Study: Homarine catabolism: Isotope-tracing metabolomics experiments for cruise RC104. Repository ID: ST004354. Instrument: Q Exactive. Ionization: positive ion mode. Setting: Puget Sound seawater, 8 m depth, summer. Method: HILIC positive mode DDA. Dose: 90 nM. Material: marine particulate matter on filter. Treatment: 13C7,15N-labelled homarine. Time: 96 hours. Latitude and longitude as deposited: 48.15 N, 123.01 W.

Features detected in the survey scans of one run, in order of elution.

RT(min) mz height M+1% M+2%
12.34 89.0714 1.3e4 - -
12.34 373.0035 1.2e4 - -
12.34 107.0606 1.2e4 - -
12.34 103.0869 1.1e4 - -
12.34 331.1310 1.1e4 - -
12.34 234.1850 9.3e3 - -
12.34 273.2532 9.0e3 - -
12.34 121.0682 7.8e3 - -
12.34 253.0797 7.7e3 - -
12.36 118.0612 2.3e4 - -
12.36 383.0666 2.0e4 - -
12.36 147.5952 1.4e4 - -
12.36 148.5272 1.4e4 - -
12.36 363.0199 1.3e4 - -
12.36 343.0355 1.2e4 - -
12.36 154.0048 9.9e3 - -
12.36 240.1419 8.4e3 - -
12.38 337.0987 4.9e4 - -
12.38 488.0912 3.5e4 - -
12.38 95.0495 3.1e4 - -
12.38 259.0302 1.6e4 - -
12.38 359.0064 1.4e4 - -
12.38 294.1477 1.2e4 - -
12.38 543.1406 1.2e4 - -
12.38 143.1541 9.3e3 - -
12.38 359.0235 9.0e3 - -
12.38 186.0358 7.9e3 - -
12.41 339.2637 5.7e4 27 -
12.41 398.0423 4.9e4 - -
12.41 341.0507 4.0e4 19 -
12.41 261.1077 3.3e4 - -
12.41 523.2058 3.2e4 - -
12.41 144.0654 2.6e4 - -
12.41 257.1525 2.4e4 - -
12.41 539.2005 2.1e4 - -
12.41 363.0352 2.1e4 - -
12.41 466.1221 2.1e4 - -
12.41 220.1329 1.7e4 - -
12.41 215.0880 1.5e4 - -
12.41 285.1440 1.1e4 - -
12.41 163.5243 9.1e3 - -
12.43 355.0107 3.5e4 - -
12.43 198.0106 3.0e4 - -
12.43 84.0579 2.9e4 - -
12.43 86.0969 2.1e4 - -
12.43 110.0715 1.3e4 - -
12.43 322.1537 1.2e4 - -
12.43 98.0604 1.2e4 - -
12.43 203.1136 1.0e4 - -
12.43 333.1874 9.3e3 - -
12.43 181.0412 8.8e3 - -
12.43 206.1020 8.6e3 - -
12.43 357.0156 7.8e3 - -
12.45 218.1496 7.1e4 - -
12.45 276.1662 3.8e4 - -
12.45 156.9838 2.4e4 - -
12.45 357.0076 2.4e4 - -
12.45 262.0502 2.4e4 - -
12.45 528.0347 1.9e4 - -
12.45 423.0909 1.5e4 - -
12.45 98.0716 1.4e4 - -
12.45 133.0971 1.1e4 - -
12.45 114.1108 1.0e4 - -
12.45 86.0798 8.5e3 - -
12.45 63.0640 8.3e3 - -
12.48 124.9998 2.1e4 - -
12.48 106.0378 1.1e4 - -
12.50 140.0148 2.3e4 - -
12.50 384.0617 2.2e4 - -
12.50 172.1158 1.9e4 - -
12.50 113.0711 1.9e4 - -
12.50 162.1275 1.5e4 - -
12.50 247.1527 8.4e3 - -
12.50 394.0414 7.9e3 - -
12.52 206.0550 2.2e4 - -
12.52 701.2528 1.4e4 - -
12.52 550.2333 1.4e4 - -
12.52 303.0667 1.3e4 - -
12.52 96.0447 1.2e4 - -
12.52 165.1465 9.5e3 - -
12.52 145.0970 8.2e3 - -
12.55 265.0794 5.3e4 - -
12.55 185.0702 3.4e4 - -
12.55 527.1457 1.4e4 - -
12.55 320.1089 1.1e4 - -
12.57 192.0616 1.4e4 - -
12.57 161.0140 1.1e4 - -
12.57 302.0190 1.0e4 - -
12.57 112.0759 8.6e3 - -
12.57 267.0770 8.6e3 - -
12.57 359.1380 8.0e3 - -
12.59 700.2497 5.4e4 - -
12.59 122.6880 1.1e4 - -
12.59 215.0510 8.6e3 - -
12.61 120.1020 2.5e4 - -
12.61 137.9800 8.7e3 - -
12.61 335.0633 8.0e3 - -
12.63 258.0819 3.9e4 - -
12.63 156.9840 2.4e4 - -
12.63 299.1083 2.4e4 - -
12.63 281.0569 1.7e4 - -
12.63 205.1180 1.4e4 - -
12.63 315.0858 1.4e4 - -
12.63 249.1077 1.1e4 - -
12.63 361.1527 1.1e4 - -
12.63 274.0593 9.5e3 - -
12.66 161.1282 3.7e4 - -
12.66 399.1439 3.7e4 - -
12.66 186.0775 2.3e4 - -
12.66 225.2070 2.0e4 - -
12.66 862.3020 1.9e4 43 -
12.66 217.0680 1.6e4 - -
12.66 126.0348 1.2e4 - -
12.68 95.0495 3.3e4 - -
12.68 205.0817 1.3e4 - -
12.68 293.0205 1.3e4 - -
12.68 322.0366 1.0e4 - -
12.68 117.1023 9.3e3 - -
12.68 521.1476 8.9e3 - -
12.68 135.0417 8.5e3 - -
12.71 236.0166 3.9e4 - -
12.71 257.9984 1.7e4 - -
12.71 330.1471 1.1e4 - -
12.71 232.9862 9.9e3 - -
12.71 344.0135 8.6e3 - -
12.71 279.0405 8.1e3 - -
12.73 197.0405 7.1e4 13 -
12.73 254.0444 3.5e4 - -
12.73 177.0507 2.6e4 - -
12.73 195.0027 2.1e4 - -
12.73 685.2581 1.8e4 - -
12.73 226.1586 1.2e4 - -
12.73 254.0270 1.1e4 - -
12.73 438.9974 7.8e3 - -
12.78 141.0003 6.1e4 - -
12.78 275.1345 3.8e4 - -
12.78 228.0274 1.4e4 - -
12.78 277.0128 1.2e4 - -
12.80 88.0397 7.3e4 - -
12.80 684.2549 6.4e4 - -
12.80 184.0299 5.8e4 - -
12.80 141.0062 4.9e4 - -
12.80 95.0495 3.3e4 - -
12.80 230.9907 2.4e4 - -
12.80 325.0426 2.2e4 - -
12.80 213.0180 2.2e4 - -
12.80 260.1504 2.0e4 - -
12.80 276.1186 1.8e4 - -
12.80 260.0526 1.6e4 - -
12.80 240.0644 1.2e4 - -
12.80 343.0104 1.1e4 - -
12.80 234.9998 1.1e4 - -
12.80 83.0380 8.0e3 - -
12.82 74.0242 3.0e4 - -
12.82 204.0865 2.2e4 - -
12.82 116.0343 2.0e4 - -
12.82 383.3989 1.9e4 - -
12.82 289.0511 1.4e4 - -
12.82 174.0241 1.2e4 - -
12.82 224.0364 1.1e4 - -
12.82 178.1224 1.1e4 - -
12.82 328.0273 1.1e4 - -
12.82 187.0010 9.7e3 - -
12.82 168.0252 9.2e3 - -
12.82 186.1850 8.8e3 - -
12.82 240.1420 8.7e3 - -
12.82 235.0922 8.2e3 - -
12.82 292.9902 7.9e3 - -
12.85 219.0223 2.7e4 - -
12.85 272.1423 2.0e4 - -
12.85 278.0470 1.8e4 - -
12.85 324.1235 1.8e4 - -
12.85 294.0242 1.6e4 - -
12.85 153.0504 7.9e3 - -
12.87 238.0669 6.8e4 14 -
12.87 247.1285 2.9e4 - -
12.87 317.0228 1.2e4 - -
12.87 141.0219 8.7e3 - -
12.90 846.3074 2.0e4 - -
12.90 273.2531 9.9e3 - -
12.90 104.9080 8.5e3 - -
12.92 201.0343 6.5e4 - -
12.92 417.1596 3.4e4 - -
12.92 272.0172 1.8e4 - -
12.92 255.1070 1.6e4 - -
12.92 139.9877 1.6e4 - -
12.92 625.1142 1.5e4 - -
12.92 187.0381 1.4e4 - -
12.92 455.1066 1.2e4 - -
12.92 182.0575 1.2e4 - -
12.92 236.1125 1.1e4 - -
12.92 455.1154 1.0e4 - -
12.92 319.1134 8.8e3 - -
12.92 439.9937 8.2e3 - -
12.92 141.1133 8.1e3 - -
12.92 180.0864 8.0e3 - -
12.92 77.0391 7.8e3 - -
12.94 462.2174 6.0e4 18 -
12.94 277.0430 4.7e4 - -
12.94 439.1293 2.7e4 - -
